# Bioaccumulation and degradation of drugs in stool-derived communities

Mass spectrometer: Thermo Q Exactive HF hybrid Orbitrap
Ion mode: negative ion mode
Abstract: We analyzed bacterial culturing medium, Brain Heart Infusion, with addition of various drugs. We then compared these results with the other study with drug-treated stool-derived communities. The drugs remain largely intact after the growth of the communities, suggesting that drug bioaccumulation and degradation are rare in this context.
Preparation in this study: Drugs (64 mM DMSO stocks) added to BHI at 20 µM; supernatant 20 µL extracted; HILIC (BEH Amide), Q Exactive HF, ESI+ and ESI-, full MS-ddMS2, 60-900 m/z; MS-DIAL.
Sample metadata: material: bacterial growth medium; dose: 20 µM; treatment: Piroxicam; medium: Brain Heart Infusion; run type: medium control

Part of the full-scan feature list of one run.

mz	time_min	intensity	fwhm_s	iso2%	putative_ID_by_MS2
231.932	0.34	4.4e6	16	-
91.003	0.34	3.2e6	4	-
257.035	0.34	1.6e6	2	13
217.017	0.35	1.6e6	2	-
112.985	0.38	9.6e6	3	-
393.278	0.39	1.7e6	2	-
330.055	0.40	5.2e8	2	4
266.094	0.40	8.2e6	2	-
82.513	0.40	4.5e6	2	-
82.515	0.40	4.3e6	2	-
398.043	0.40	2.3e6	2	-	C15H13N3O4S [M-H+HCOONa]-
131.037	0.40	2.2e6	2	-
93.045	0.40	2.0e6	2	-
256.134	0.41	1.7e6	2	-
375.275	0.41	1.7e6	2	-
144.045	0.42	2.3e7	2	4	C9H6NO-
242.140	0.42	4.2e6	1	-
166.050	0.42	2.4e6	2	-
180.102	0.42	1.9e6	1	-
141.001	0.42	1.6e6	1	-
121.029	0.42	3.2e7	2	-
112.985	0.42	3.1e7	2	-
150.019	0.42	1.1e7	2	-
228.124	0.42	3.3e6	2	-	C11H18NO4-
136.040	0.42	3.2e6	2	-	C7H6NO2-
68.995	0.42	3.1e6	2	-
160.920	0.42	2.0e6	2	-
150.055	0.42	1.9e6	1	-
189.076	0.43	2.0e7	2	-	C8H13O5-
187.007	0.43	1.5e7	2	5	C7H7O4S-
195.113	0.43	7.0e6	2	-	C10H15N2O2-
188.986	0.43	3.4e6	2	-
126.904	0.43	3.1e6	2	-
154.980	0.43	3.0e6	2	-
203.002	0.43	2.4e6	2	-
122.024	0.43	2.3e6	3	-
126.952	0.44	9.7e6	1	-	CH3O3S2-
190.928	0.44	3.7e6	6	-
82.953	0.44	2.8e6	2	-
146.938	0.44	2.5e6	6	-
61.987	0.44	2.1e6	2	-
128.035	0.45	2.5e6	32	-
162.838	0.45	1.6e6	4	-
61.987	0.46	2.8e6	2	-
242.140	0.46	2.3e6	2	-
84.950	0.46	2.1e6	3	-
228.124	0.47	5.2e6	2	-	C11H18NO4-
253.062	0.47	1.8e6	2	-
156.102	0.49	9.8e6	1	-	C8H14NO2-
101.024	0.49	2.1e6	2	-
214.108	0.49	1.7e6	2	-	C10H16NO4-
200.092	0.49	4.3e7	3	1	C9H14NO4-
299.161	0.49	1.7e6	2	-	C14H23N2O5-
234.077	0.51	3.9e6	5	-	C12H12NO4-
112.985	0.51	1.4e7	6	-
200.129	0.51	1.2e7	3	-
140.035	0.51	8.7e6	2	-
151.039	0.51	4.2e6	6	-	C8H7O3-
142.087	0.51	3.1e6	5	-
186.077	0.52	1.0e7	5	-	C8H12NO4-
307.073	0.52	4.0e6	2	-
126.952	0.53	1.1e7	2	8	CH3O3S2-
107.049	0.53	3.2e6	2	-
131.071	0.53	3.2e7	3	1	C6H11O3-
175.061	0.53	4.9e6	3	-	C7H11O5-
137.024	0.53	4.6e6	4	-
186.113	0.54	4.4e6	3	-	C9H16NO3-
428.186	0.54	3.3e6	3	-
234.113	0.54	2.9e6	5	-
167.046	0.54	2.6e6	2	-
129.018	0.54	1.9e6	1	-
82.953	0.55	1.0e7	2	-
382.199	0.55	1.6e6	6	-	C18H28N3O6-
84.950	0.56	4.0e6	3	-
210.077	0.56	2.3e6	3	-	C10H12NO4-
145.050	0.56	6.4e6	3	-	C6H9O4-
115.003	0.56	1.9e6	4	-	C4H3O4-
117.055	0.58	3.7e7	3	-	C5H9O3-
218.049	0.58	2.1e6	7	-	C8H12NO4S-
82.953	0.59	7.1e6	4	-
165.055	0.59	5.4e6	5	-	3-phenyllactic acid, C9H10O3 [M-H]-
84.950	0.59	1.9e6	3	-
218.085	0.59	1.8e6	6	-	C9H16NO3S-
89.024	0.60	2.0e7	3	1
129.055	0.60	6.1e6	2	-
161.045	0.60	3.0e6	6	-	C6H9O5-
112.985	0.61	1.3e7	2	-
259.109	0.61	3.1e6	6	-	cyclo(tyrosyl-prolyl), C14H16N2O3 [M-H]-
110.975	0.61	2.2e6	2	-
103.039	0.61	1.2e7	3	-	C4H7O3-
110.957	0.61	7.9e6	6	10
172.097	0.63	1.7e7	5	1	C8H14NO3-
110.975	0.63	2.9e6	4	-
130.087	0.63	2.6e6	6	-
61.987	0.63	1.1e7	2	-
187.861	0.64	2.0e6	8	-
91.003	0.66	3.7e6	24	-
61.987	0.67	1.7e7	3	-
158.082	0.67	8.5e6	3	-
214.880	0.68	8.4e6	5	33
